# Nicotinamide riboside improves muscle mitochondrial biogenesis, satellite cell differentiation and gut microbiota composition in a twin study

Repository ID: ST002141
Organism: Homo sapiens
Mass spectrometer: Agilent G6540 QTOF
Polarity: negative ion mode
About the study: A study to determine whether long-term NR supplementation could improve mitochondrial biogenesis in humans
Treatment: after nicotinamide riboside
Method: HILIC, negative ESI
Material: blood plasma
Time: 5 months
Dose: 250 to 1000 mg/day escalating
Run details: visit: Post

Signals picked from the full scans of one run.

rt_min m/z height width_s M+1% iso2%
3.45 228.992 9.2e2 9 - -
3.45 719.004 8.8e2 17 - -
3.45 843.009 8.5e2 17 - -
3.46 384.996 1.2e3 10 - -
3.46 532.998 1.1e3 24 - -
3.46 332.998 1.1e3 10 - -
3.46 546.999 1.1e3 13 - -
3.46 350.997 1.1e3 7 - -
3.46 220.986 9.5e2 13 - -
3.46 320.991 9.3e2 13 - -
3.46 727.002 9.1e2 18 - -
3.47 474.999 1.2e3 7 - -
3.47 437.000 1.1e3 13 - -
3.47 630.995 9.8e2 3 - -
3.47 745.000 9.4e2 15 - -
3.47 589.001 9.3e2 7 - -
3.47 514.997 9.0e2 16 - -
3.47 729.012 8.3e2 11 - -
3.48 454.998 1.1e3 15 - -
3.48 570.999 1.1e3 50 - -
3.48 775.006 1.1e3 35 - -
3.48 601.002 9.5e2 9 - -
3.48 344.988 8.9e2 4 - -
3.48 328.988 8.1e2 7 - -
3.48 841.001 8.1e2 4 - -
3.49 316.992 9.8e2 3 - -
3.49 444.992 8.8e2 6 - -
3.49 845.007 8.5e2 19 - -
3.49 254.990 8.2e2 12 - -
3.49 236.981 8.1e2 6 - -
3.50 615.004 1.1e3 7 - -
3.50 428.993 1.0e3 15 - -
3.50 404.996 1.0e3 15 - -
3.50 334.991 9.3e2 10 - -
3.50 529.000 9.2e2 14 - -
3.50 663.001 8.6e2 23 - -
3.51 600.993 1.2e3 3 - -
3.51 556.995 1.0e3 13 - -
3.51 638.998 1.0e3 53 - -
3.51 524.998 9.0e2 10 - -
3.51 336.995 8.2e2 4 - -
3.52 614.996 1.2e3 7 - -
3.52 572.995 1.1e3 29 - -
3.52 354.993 1.1e3 15 - -
3.52 705.006 9.6e2 7 - -
3.52 465.001 9.2e2 17 - -
3.52 292.986 8.8e2 9 - -
3.52 853.006 8.3e2 12 - -
3.52 624.999 8.2e2 10 - -
3.52 162.839 8.1e2 13 - -
3.53 478.995 1.2e3 5 - -
3.53 382.997 1.2e3 42 - -
3.53 582.997 1.2e3 67 - -
3.53 610.999 1.1e3 28 - -
3.53 594.996 1.0e3 10 - -
3.53 637.005 1.0e3 16 - -
3.53 769.006 9.0e2 4 - -
3.54 346.999 1.2e3 5 - -
3.54 631.005 1.1e3 6 - -
3.54 590.997 9.5e2 13 - -
3.55 322.994 1.0e3 15 - -
3.55 384.991 1.0e3 4 - -
3.55 398.996 1.0e3 12 - -
3.55 470.996 9.5e2 9 - -
3.55 627.001 8.7e2 23 - -
3.55 560.995 8.7e2 5 - -
3.55 616.997 8.6e2 9 - -
3.55 771.010 8.0e2 7 - -
3.56 497.000 8.8e2 7 - -
3.56 576.994 8.5e2 6 - -
3.56 679.002 8.5e2 24 - -
3.57 522.998 1.2e3 53 - -
3.57 584.996 1.1e3 21 - -
3.57 124.991 9.9e2 6 - -
3.57 444.992 9.0e2 3 - -
3.57 555.000 8.6e2 6 - -
3.57 574.993 8.1e2 8 - -
3.58 607.000 1.0e3 31 - -
3.58 434.992 1.0e3 4 - -
3.58 754.994 8.7e2 9 - -
3.59 420.996 1.1e3 48 - -
3.59 685.002 1.0e3 30 - -
3.59 404.992 8.5e2 7 - -
3.59 795.010 8.3e2 9 - -
3.61 521.001 1.2e3 13 - -
3.61 312.993 1.0e3 7 - -
3.61 370.998 9.4e2 15 - -
3.61 738.999 9.1e2 24 - -
3.61 625.005 8.3e2 11 - -
3.62 314.991 1.3e3 31 - -
3.62 524.997 1.2e3 38 - -
3.62 458.997 1.2e3 4 - -
3.62 338.992 1.1e3 19 - -
3.62 526.997 1.0e3 34 - -
3.62 372.997 9.9e2 10 - -
3.62 508.994 9.5e2 17 - -
3.62 298.996 9.3e2 20 - -
3.62 628.999 8.7e2 12 - -
3.62 510.995 8.7e2 10 - -
3.63 725.003 1.2e3 34 - -
3.63 520.994 1.1e3 9 - -
3.63 664.998 1.1e3 17 - -
3.63 316.992 1.1e3 9 - -
3.63 556.993 1.0e3 3 - -
3.63 384.996 1.0e3 9 - -
3.63 708.998 9.3e2 13 - -
3.63 637.000 9.2e2 4 - -
3.63 454.996 9.2e2 15 - -
3.63 703.001 9.1e2 24 - -
3.63 436.995 9.0e2 10 - -
3.63 290.997 8.7e2 4 - -
3.63 476.988 8.1e2 8 - -
3.64 228.991 1.2e3 10 - -
3.64 747.005 1.2e3 18 - -
3.64 400.991 1.0e3 5 - -
3.64 392.991 1.0e3 18 - -
3.64 489.000 9.6e2 8 - -
3.64 262.994 9.4e2 27 - -
3.64 364.991 9.1e2 23 - -
3.64 718.996 9.0e2 7 44 -
3.64 542.997 9.0e2 12 - -
3.64 711.000 8.6e2 29 - -
3.64 791.001 8.4e2 12 - -
3.65 344.990 1.2e3 4 - -
3.65 492.999 1.1e3 21 - -
3.65 334.994 1.0e3 4 - -
3.65 256.987 1.0e3 6 - -
3.65 410.992 1.0e3 33 - -
3.65 603.004 9.2e2 5 - -
3.65 733.001 8.3e2 8 - -
3.65 985.010 8.2e2 7 - -
3.66 550.993 1.3e3 9 - -
3.66 450.995 1.2e3 23 - -
3.66 462.998 1.0e3 24 - -
3.66 647.001 9.6e2 30 - -
3.66 688.998 9.6e2 38 - -
3.66 632.998 9.3e2 5 - -
3.66 651.000 9.3e2 3 - -
3.66 717.000 9.0e2 14 - -
3.66 259.001 8.4e2 5 - -
3.66 617.002 8.1e2 6 - -
3.67 505.001 1.2e3 28 - -
3.67 368.994 1.2e3 17 - -
3.67 537.000 1.1e3 17 - -
3.67 226.994 1.0e3 32 - -
3.67 547.004 9.7e2 10 - -
3.67 412.997 9.7e2 15 - -
3.67 645.005 9.0e2 5 - -
3.67 306.989 8.3e2 6 - -
3.67 690.991 8.2e2 3 - -
3.68 498.993 1.2e3 8 - -
3.68 502.993 1.1e3 10 - -
3.68 643.002 1.1e3 35 - -
3.68 458.990 1.0e3 15 - -
3.68 426.989 9.7e2 5 - -
3.69 697.002 1.2e3 10 - -
3.69 554.996 1.2e3 17 - -
3.69 386.992 1.1e3 23 - -
3.69 428.995 1.1e3 35 - -
3.69 378.999 8.9e2 5 - -
3.69 729.004 8.6e2 20 - -
3.69 320.998 8.4e2 11 - -
3.70 483.001 1.2e3 9 - -
3.70 432.997 1.2e3 25 - -
3.70 292.989 1.0e3 8 - -
3.70 544.993 1.0e3 4 - -
3.70 496.998 9.9e2 4 - -
3.70 730.999 9.7e2 43 - -
3.70 280.985 9.6e2 18 - -
3.70 681.002 9.1e2 23 - -
3.70 568.998 8.9e2 19 - -
3.70 612.995 8.7e2 4 - -
3.70 119.036 8.7e2 35 - -
3.70 304.988 8.4e2 14 - -
3.70 851.008 8.2e2 22 - -
3.70 609.004 8.2e2 14 - -
3.71 586.996 1.1e3 16 - -
3.71 464.997 1.1e3 12 - -
3.71 352.993 1.1e3 15 - -
3.71 240.990 1.0e3 17 - -
3.71 366.994 9.0e2 8 - -
3.71 266.991 8.1e2 13 - -
3.71 743.004 8.1e2 37 - -
3.72 490.995 1.3e3 32 - -
3.72 414.996 1.1e3 22 - -
3.72 388.990 9.6e2 7 - -
3.72 398.993 9.4e2 10 - -
3.72 799.002 8.1e2 33 - -
3.73 332.998 1.1e3 10 - -
3.73 486.996 1.0e3 31 - -
3.73 348.998 1.0e3 4 - -
3.73 630.998 9.7e2 57 - -
3.73 360.993 9.3e2 12 - -
3.73 662.997 8.6e2 9 - -
3.74 765.003 1.0e3 46 - -
3.74 476.995 1.0e3 12 - -
3.74 316.996 9.5e2 10 - -
3.74 306.995 9.1e2 17 - -
3.75 342.991 9.6e2 5 - -
3.75 721.003 8.1e2 26 - -
